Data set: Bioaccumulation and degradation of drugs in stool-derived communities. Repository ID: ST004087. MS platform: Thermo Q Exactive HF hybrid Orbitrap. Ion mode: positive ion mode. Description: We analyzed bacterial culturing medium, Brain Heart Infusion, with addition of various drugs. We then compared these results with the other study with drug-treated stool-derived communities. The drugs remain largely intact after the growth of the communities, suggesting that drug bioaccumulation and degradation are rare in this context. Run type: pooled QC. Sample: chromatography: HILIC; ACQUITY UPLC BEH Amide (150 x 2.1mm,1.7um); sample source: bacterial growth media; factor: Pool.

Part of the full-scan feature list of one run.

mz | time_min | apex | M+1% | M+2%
354.134 | 1.66 | 3.1e6 | 17 | -
212.128 | 1.66 | 9.4e5 | - | -
340.169 | 1.66 | 8.7e5 | - | -
171.113 | 1.66 | 7.7e5 | - | -
267.170 | 1.66 | 7.3e5 | - | -
285.144 | 1.66 | 5.7e5 | - | -
158.092 | 1.66 | 5.6e5 | - | -
541.123 | 1.66 | 5.0e5 | - | -
265.118 | 1.66 | 4.9e5 | - | -
103.055 | 1.66 | 4.7e5 | - | -
253.155 | 1.66 | 4.6e5 | - | -
328.915 | 1.66 | 4.4e5 | - | -
457.266 | 1.66 | 4.3e5 | 40 | -
536.308 | 1.66 | 3.6e5 | - | -
208.069 | 1.66 | 3.5e5 | - | -
97.076 | 1.67 | 3.2e6 | - | -
229.118 | 1.67 | 1.9e6 | - | -
169.061 | 1.67 | 1.9e6 | - | -
264.138 | 1.67 | 1.1e6 | - | -
113.108 | 1.67 | 9.3e5 | - | -
217.118 | 1.67 | 9.0e5 | - | -
179.118 | 1.67 | 7.6e5 | - | -
99.056 | 1.67 | 5.4e5 | - | -
302.171 | 1.67 | 4.4e5 | - | -
92.037 | 1.67 | 4.2e5 | - | -
148.087 | 1.67 | 4.1e5 | - | -
168.066 | 1.67 | 3.1e5 | - | -
186.087 | 1.68 | 4.2e6 | - | -
379.173 | 1.68 | 1.6e6 | 21 | -
241.062 | 1.68 | 1.2e6 | - | -
258.135 | 1.68 | 8.6e5 | - | -
281.033 | 1.68 | 6.6e5 | - | -
415.197 | 1.68 | 4.6e5 | - | -
70.066 | 1.68 | 4.3e5 | - | -
484.077 | 1.68 | 3.9e5 | - | -
159.028 | 1.68 | 4.3e6 | - | -
155.082 | 1.68 | 2.4e6 | 9 | -
128.082 | 1.68 | 9.4e5 | - | -
377.100 | 1.68 | 4.6e5 | - | -
381.049 | 1.68 | 4.0e5 | - | -
286.012 | 1.68 | 3.8e5 | - | -
211.090 | 1.68 | 3.6e5 | - | -
207.113 | 1.68 | 3.2e5 | - | -
273.084 | 1.69 | 4.6e6 | 10 | -
113.035 | 1.69 | 2.1e6 | - | -
236.971 | 1.69 | 1.5e6 | - | -
192.159 | 1.69 | 1.3e6 | - | -
345.002 | 1.69 | 1.3e6 | - | -
295.066 | 1.69 | 1.1e6 | - | -
245.077 | 1.69 | 8.2e5 | - | -
277.997 | 1.69 | 8.1e5 | - | -
225.160 | 1.69 | 7.5e5 | - | -
340.023 | 1.69 | 7.4e5 | - | -
170.092 | 1.69 | 7.2e5 | - | -
221.076 | 1.69 | 6.7e5 | - | -
215.102 | 1.69 | 6.4e5 | - | -
189.114 | 1.69 | 5.1e5 | - | -
216.102 | 1.69 | 4.1e5 | - | -
543.066 | 1.69 | 3.2e5 | - | -
111.056 | 1.70 | 3.1e6 | - | -
138.043 | 1.70 | 2.7e6 | - | -
102.103 | 1.70 | 2.3e6 | - | -
175.002 | 1.70 | 7.4e5 | - | -
257.150 | 1.70 | 5.0e5 | - | -
188.165 | 1.70 | 3.9e5 | - | -
446.170 | 1.70 | 3.7e5 | - | -
355.118 | 1.70 | 3.6e5 | - | -
261.087 | 1.70 | 3.5e5 | - | -
221.128 | 1.70 | 3.4e5 | - | -
96.045 | 1.70 | 3.3e5 | - | -
120.056 | 1.70 | 2.3e6 | - | -
182.104 | 1.70 | 1.9e6 | - | -
118.123 | 1.70 | 1.8e6 | - | -
213.123 | 1.70 | 1.1e6 | - | -
211.144 | 1.70 | 9.3e5 | - | -
282.155 | 1.70 | 9.0e5 | - | -
259.079 | 1.70 | 8.5e5 | - | -
486.176 | 1.70 | 5.2e5 | - | -
152.071 | 1.70 | 4.2e5 | - | -
210.135 | 1.70 | 4.0e5 | - | -
419.316 | 1.70 | 3.5e5 | - | -
195.099 | 1.70 | 3.3e5 | - | -
278.114 | 1.71 | 2.6e6 | 14 | -
146.071 | 1.71 | 2.4e6 | 11 | -
254.123 | 1.71 | 1.8e6 | - | -
284.139 | 1.71 | 1.5e6 | - | -
302.114 | 1.71 | 7.4e5 | - | -
237.097 | 1.71 | 7.0e5 | - | -
184.080 | 1.71 | 6.0e5 | - | -
134.071 | 1.71 | 4.0e5 | - | -
145.061 | 1.71 | 3.6e5 | - | -
60.045 | 1.72 | 4.9e6 | 4 | -
144.081 | 1.72 | 1.4e6 | - | -
458.062 | 1.72 | 9.1e5 | - | -
157.078 | 1.72 | 8.0e5 | - | -
161.107 | 1.72 | 5.4e5 | - | -
566.093 | 1.72 | 4.9e5 | - | -
163.060 | 1.72 | 4.8e5 | - | -
185.128 | 1.72 | 5.9e5 | - | -
222.085 | 1.72 | 4.4e5 | - | -
87.092 | 1.72 | 4.4e5 | - | -
114.061 | 1.73 | 3.8e6 | - | -
67.026 | 1.73 | 3.6e6 | - | -
201.087 | 1.73 | 8.9e5 | - | -
213.087 | 1.73 | 8.8e5 | - | -
350.156 | 1.73 | 8.6e5 | - | -
467.200 | 1.73 | 8.3e5 | - | -
296.033 | 1.73 | 8.2e5 | - | -
245.128 | 1.73 | 6.9e5 | - | -
144.113 | 1.73 | 6.0e5 | - | -
269.101 | 1.74 | 4.8e6 | - | -
128.107 | 1.74 | 2.4e6 | - | -
160.108 | 1.74 | 2.2e6 | - | -
229.097 | 1.74 | 1.1e6 | - | -
136.076 | 1.74 | 8.5e5 | - | -
186.124 | 1.74 | 8.5e5 | - | -
163.087 | 1.74 | 8.3e5 | - | -
274.274 | 1.74 | 7.1e5 | - | -
266.879 | 1.74 | 6.8e5 | - | -
72.042 | 1.74 | 6.0e5 | - | -
67.276 | 1.74 | 5.6e5 | - | -
78.286 | 1.74 | 4.8e5 | - | -
534.103 | 1.74 | 4.3e5 | - | -
301.155 | 1.74 | 3.7e5 | - | -
223.144 | 1.74 | 4.7e6 | 19 | -
83.061 | 1.74 | 4.0e6 | - | -
368.029 | 1.74 | 2.6e6 | 21 | 11
363.050 | 1.74 | 2.6e6 | - | -
522.103 | 1.74 | 2.4e6 | 24 | -
635.162 | 1.74 | 6.6e5 | - | -
125.107 | 1.74 | 5.8e5 | - | -
213.135 | 1.74 | 5.6e5 | - | -
251.176 | 1.74 | 5.0e5 | - | -
67.277 | 1.74 | 4.8e5 | - | -
230.144 | 1.75 | 3.8e6 | - | -
98.512 | 1.75 | 2.1e6 | - | -
589.120 | 1.75 | 1.3e6 | 31 | -
130.106 | 1.75 | 8.7e5 | - | -
130.159 | 1.75 | 7.2e5 | - | -
158.027 | 1.76 | 1.4e6 | - | -
124.076 | 1.76 | 5.7e5 | - | -
212.074 | 1.76 | 5.2e5 | - | -
113.724 | 1.76 | 4.3e5 | - | -
130.050 | 1.76 | 4.1e5 | - | -
110.020 | 1.76 | 3.7e6 | - | -
116.144 | 1.76 | 2.3e6 | - | -
435.082 | 1.76 | 2.1e6 | - | -
440.109 | 1.76 | 1.3e6 | - | -
195.161 | 1.76 | 8.7e5 | - | -
261.145 | 1.76 | 7.7e5 | - | -
100.087 | 1.76 | 6.0e5 | - | -
136.048 | 1.77 | 1.2e6 | - | -
269.186 | 1.77 | 1.0e6 | - | -
327.050 | 1.77 | 9.4e5 | - | -
309.229 | 1.77 | 6.7e5 | - | -
113.726 | 1.78 | 1.4e6 | - | -
255.017 | 1.78 | 1.4e6 | - | -
181.988 | 1.78 | 7.2e5 | - | -
200.996 | 1.78 | 4.8e5 | - | -
102.092 | 1.79 | 4.0e6 | - | -
106.069 | 1.79 | 3.1e6 | - | -
292.129 | 1.79 | 1.2e6 | - | -
85.085 | 1.79 | 7.7e5 | - | -
89.042 | 1.79 | 3.4e6 | - | -
104.405 | 1.79 | 2.8e6 | - | -
103.810 | 1.79 | 2.6e6 | - | -
334.117 | 1.79 | 1.9e6 | - | -
104.407 | 1.79 | 9.7e5 | - | -
103.808 | 1.79 | 8.8e5 | - | -
140.090 | 1.79 | 4.3e5 | - | -
80.050 | 1.79 | 3.4e5 | - | -
223.988 | 1.79 | 3.2e5 | - | -
312.192 | 1.80 | 1.8e6 | - | -
60.081 | 1.80 | 1.4e6 | - | -
167.118 | 1.81 | 4.7e6 | 11 | -
127.087 | 1.81 | 1.0e6 | - | -
97.969 | 1.81 | 8.4e5 | - | -
164.057 | 1.81 | 4.9e5 | - | -
303.170 | 1.81 | 4.7e5 | - | -
207.207 | 1.81 | 2.2e6 | - | -
112.087 | 1.81 | 1.0e6 | - | -
273.144 | 1.81 | 8.1e5 | - | -
435.221 | 1.81 | 8.0e5 | - | -
148.114 | 1.81 | 6.9e5 | - | -
89.507 | 1.81 | 5.2e5 | - | -
188.128 | 1.82 | 3.4e6 | - | -
81.034 | 1.82 | 2.9e6 | - | -
60.081 | 1.82 | 1.6e6 | - | -
141.001 | 1.82 | 9.0e5 | - | -
247.119 | 1.83 | 6.9e5 | - | -
215.088 | 1.83 | 4.9e5 | - | -
289.012 | 1.83 | 8.0e5 | - | -
284.033 | 1.83 | 6.1e5 | - | -
330.038 | 1.83 | 4.7e5 | - | -
251.175 | 1.84 | 1.9e6 | - | -
287.889 | 1.84 | 4.9e5 | - | -
239.139 | 1.84 | 4.5e5 | - | -
271.168 | 1.84 | 4.3e5 | - | -
139.087 | 1.85 | 4.5e6 | 8 | 9
72.081 | 1.85 | 3.5e6 | - | -
201.139 | 1.85 | 2.2e6 | 19 | -
190.107 | 1.85 | 2.0e6 | - | -
104.129 | 1.85 | 1.9e6 | - | -
156.102 | 1.85 | 9.8e5 | - | -
328.915 | 1.85 | 8.4e5 | - | -
311.150 | 1.85 | 7.9e5 | - | -
158.097 | 1.85 | 5.7e5 | - | -
124.076 | 1.85 | 5.2e5 | - | -
187.087 | 1.85 | 5.2e5 | - | -
224.012 | 1.85 | 4.6e5 | - | -
67.542 | 1.85 | 3.7e5 | - | -
247.108 | 1.85 | 3.6e5 | - | -
85.076 | 1.86 | 3.3e6 | - | -
747.371 | 1.86 | 2.1e6 | 48 | -
214.119 | 1.86 | 2.0e6 | - | -
285.160 | 1.86 | 1.1e6 | - | -
208.181 | 1.86 | 1.0e6 | - | -
89.116 | 1.86 | 7.7e5 | - | -
311.106 | 1.86 | 6.6e5 | - | -
272.161 | 1.86 | 3.4e5 | - | -
156.077 | 1.86 | 3.7e6 | - | -
186.076 | 1.86 | 2.0e6 | - | -
180.102 | 1.86 | 1.5e6 | - | -
487.277 | 1.86 | 5.0e5 | - | -
289.155 | 1.86 | 4.4e5 | - | -
485.309 | 1.86 | 3.9e5 | - | -
128.082 | 1.86 | 3.6e5 | - | -
609.360 | 1.86 | 3.6e5 | - | -
279.159 | 1.86 | 3.5e5 | - | -
230.102 | 1.87 | 3.6e6 | - | -
90.055 | 1.87 | 3.4e6 | - | -
158.093 | 1.87 | 1.5e6 | - | -
272.128 | 1.87 | 6.2e5 | - | -
170.093 | 1.87 | 4.5e5 | - | -
469.266 | 1.87 | 4.3e5 | - | -
98.072 | 1.87 | 4.1e5 | - | -
267.170 | 1.87 | 3.8e5 | - | -
199.108 | 1.87 | 3.6e5 | - | -
510.293 | 1.87 | 3.5e5 | - | -
248.113 | 1.87 | 3.4e5 | - | -
84.081 | 1.88 | 3.8e6 | - | -
197.129 | 1.88 | 2.9e6 | 14 | -
151.075 | 1.88 | 1.9e6 | - | -
168.102 | 1.88 | 1.5e6 | 10 | -
243.145 | 1.88 | 4.4e5 | - | -
313.212 | 1.88 | 4.0e5 | - | -
274.155 | 1.88 | 3.5e5 | - | -
181.097 | 1.88 | 3.4e5 | - | -
329.182 | 1.88 | 3.3e5 | - | -
392.254 | 1.88 | 7.1e5 | - | -
198.113 | 1.88 | 3.9e5 | - | -
97.076 | 1.88 | 3.3e5 | - | -
244.202 | 1.88 | 3.3e5 | - | -
293.113 | 1.89 | 5.8e5 | - | -
220.108 | 1.89 | 5.4e5 | - | -
413.240 | 1.89 | 3.5e5 | - | -
651.372 | 1.89 | 3.2e5 | - | -
264.113 | 1.90 | 9.5e5 | - | -
176.092 | 1.90 | 9.3e5 | - | -
261.123 | 1.90 | 6.9e5 | - | -
182.081 | 1.90 | 6.8e5 | - | -
310.213 | 1.90 | 5.9e5 | - | -
126.055 | 1.90 | 4.7e5 | - | -
219.113 | 1.90 | 4.7e5 | - | -
372.213 | 1.90 | 3.7e5 | - | -
328.187 | 1.90 | 3.6e5 | - | -
325.187 | 1.90 | 3.5e5 | - | -
372.224 | 1.90 | 3.3e5 | - | -
331.198 | 1.90 | 3.2e5 | - | -
88.076 | 1.90 | 4.6e6 | 5 | -
340.187 | 1.90 | 4.4e6 | 19 | -
269.186 | 1.90 | 3.0e6 | - | -
505.230 | 1.90 | 2.0e6 | 33 | -
155.082 | 1.90 | 9.6e5 | - | -
542.283 | 1.90 | 7.5e5 | 32 | -
271.144 | 1.90 | 6.8e5 | - | -
398.240 | 1.90 | 6.7e5 | - | -
416.323 | 1.90 | 6.6e5 | - | -
127.087 | 1.90 | 5.7e5 | - | -
568.298 | 1.90 | 5.6e5 | 27 | -
489.308 | 1.90 | 5.3e5 | 42 | -
324.129 | 1.90 | 5.2e5 | - | -
305.150 | 1.90 | 5.1e5 | - | -
590.284 | 1.90 | 4.4e5 | - | -
503.253 | 1.90 | 4.0e5 | - | -
129.066 | 1.90 | 3.5e5 | - | -
343.129 | 1.90 | 3.3e5 | - | -
316.187 | 1.90 | 3.1e5 | - | -
156.113 | 1.91 | 4.8e6 | 7 | -
60.045 | 1.91 | 3.7e6 | - | -
275.103 | 1.91 | 1.1e6 | - | -
520.240 | 1.91 | 6.4e5 | - | -
274.176 | 1.91 | 5.7e5 | - | -
586.381 | 1.91 | 5.2e5 | 50 | -
347.197 | 1.91 | 5.0e5 | - | -
230.116 | 1.91 | 4.5e5 | - | -
84.045 | 1.91 | 3.5e5 | - | -
273.160 | 1.92 | 4.2e6 | 17 | -
232.154 | 1.92 | 2.1e6 | 11 | -
324.203 | 1.92 | 1.5e6 | 19 | -
237.160 | 1.92 | 1.3e6 | 13 | -
324.064 | 1.92 | 1.2e6 | 16 | -
270.145 | 1.92 | 1.1e6 | - | -
501.271 | 1.92 | 8.3e5 | - | -
329.043 | 1.92 | 8.2e5 | - | -
455.323 | 1.92 | 6.7e5 | - | -
140.107 | 1.92 | 6.4e5 | - | -
211.108 | 1.92 | 6.0e5 | - | -
110.060 | 1.92 | 5.0e5 | - | -
382.184 | 1.92 | 4.7e5 | - | -
113.071 | 1.92 | 4.6e5 | - | -
370.070 | 1.92 | 4.4e5 | - | -
224.128 | 1.92 | 4.1e5 | - | -
118.123 | 1.92 | 3.9e5 | - | -
196.145 | 1.92 | 3.6e5 | - | -
581.366 | 1.92 | 3.6e5 | - | -
120.081 | 1.92 | 1.8e6 | - | -
153.041 | 1.92 | 1.6e6 | - | -
169.257 | 1.92 | 1.6e6 | - | -
507.282 | 1.92 | 1.5e6 | 27 | -
128.107 | 1.92 | 1.3e6 | - | -
287.171 | 1.92 | 1.3e6 | - | -
68.130 | 1.92 | 9.9e5 | - | -
66.116 | 1.92 | 9.3e5 | - | -
479.212 | 1.92 | 7.6e5 | 30 | -
511.149 | 1.92 | 5.5e5 | - | -
266.187 | 1.92 | 5.0e5 | - | -
312.130 | 1.92 | 4.4e5 | - | -
337.224 | 1.92 | 4.2e5 | - | -
84.126 | 1.92 | 3.7e5 | - | -
143.185 | 1.92 | 3.4e5 | - | -
365.182 | 1.93 | 3.5e6 | 19 | -
134.071 | 1.93 | 1.5e6 | - | -
206.085 | 1.93 | 1.4e6 | - | -
133.072 | 1.93 | 1.0e6 | - | -
203.049 | 1.93 | 7.6e5 | - | -
275.139 | 1.93 | 5.7e5 | - | -
406.198 | 1.93 | 4.7e5 | - | -
202.180 | 1.93 | 4.2e5 | - | -
269.132 | 1.93 | 4.2e5 | - | -
222.171 | 1.94 | 3.5e6 | 11 | -
203.103 | 1.94 | 2.4e6 | 8 | -
264.134 | 1.94 | 1.5e6 | 16 | -
427.219 | 1.94 | 1.4e6 | 25 | -
479.262 | 1.94 | 1.2e6 | - | -
231.134 | 1.94 | 8.7e5 | - | -
378.239 | 1.94 | 8.0e5 | - | -
366.202 | 1.94 | 7.0e5 | - | -
62.787 | 1.94 | 6.6e5 | - | -
252.147 | 1.94 | 5.7e5 | - | -
114.055 | 1.94 | 5.2e5 | - | -
62.788 | 1.94 | 4.6e5 | - | -
146.129 | 1.94 | 4.6e5 | - | -
339.167 | 1.94 | 3.6e5 | - | -
206.103 | 1.94 | 3.3e5 | - | -
322.187 | 1.94 | 3.3e5 | - | -
701.387 | 1.94 | 3.1e5 | - | -
138.091 | 1.94 | 3.8e6 | 9 | -
473.276 | 1.94 | 2.9e6 | 30 | -
205.064 | 1.94 | 1.8e6 | - | -
544.241 | 1.94 | 1.6e6 | 33 | -
392.255 | 1.94 | 1.0e6 | 23 | -
295.129 | 1.94 | 9.9e5 | - | -
475.293 | 1.94 | 9.1e5 | 25 | -
115.087 | 1.94 | 6.7e5 | - | -
223.144 | 1.94 | 6.1e5 | - | -
604.335 | 1.94 | 5.7e5 | 28 | -
573.304 | 1.94 | 4.7e5 | - | -
259.144 | 1.94 | 4.6e5 | - | -
141.066 | 1.94 | 4.4e5 | - | -
641.330 | 1.94 | 3.7e5 | 38 | -
216.123 | 1.94 | 3.7e5 | - | -
374.183 | 1.94 | 3.5e5 | - | -
228.134 | 1.94 | 3.4e5 | - | -
275.160 | 1.94 | 3.3e5 | - | -
330.181 | 1.94 | 3.3e5 | - | -
225.160 | 1.94 | 3.3e5 | - | -
192.113 | 1.94 | 3.1e5 | - | -
125.071 | 1.95 | 3.6e6 | 7 | -
60.064 | 1.95 | 2.3e6 | - | -
303.170 | 1.95 | 1.8e6 | 19 | -
262.098 | 1.95 | 1.6e6 | 16 | -
221.103 | 1.95 | 1.3e6 | - | -
194.129 | 1.95 | 5.9e5 | - | -
248.140 | 1.95 | 4.6e5 | - | -
574.287 | 1.95 | 4.5e5 | - | -
416.054 | 1.95 | 4.0e5 | - | -
338.183 | 1.95 | 3.3e5 | - | -
361.185 | 1.95 | 3.2e5 | - | -
152.118 | 1.95 | 3.1e5 | - | -
428.250 | 1.95 | 3.1e5 | - | -
342.181 | 1.95 | 3.1e5 | - | -
242.186 | 1.96 | 9.3e5 | - | -
230.186 | 1.96 | 4.8e5 | - | -
245.128 | 1.96 | 4.3e5 | - | -
248.161 | 1.96 | 3.2e5 | - | -
175.087 | 1.97 | 1.8e6 | - | -
172.108 | 1.97 | 1.6e6 | - | -
239.175 | 1.97 | 1.5e6 | - | -
151.087 | 1.97 | 8.5e5 | - | -
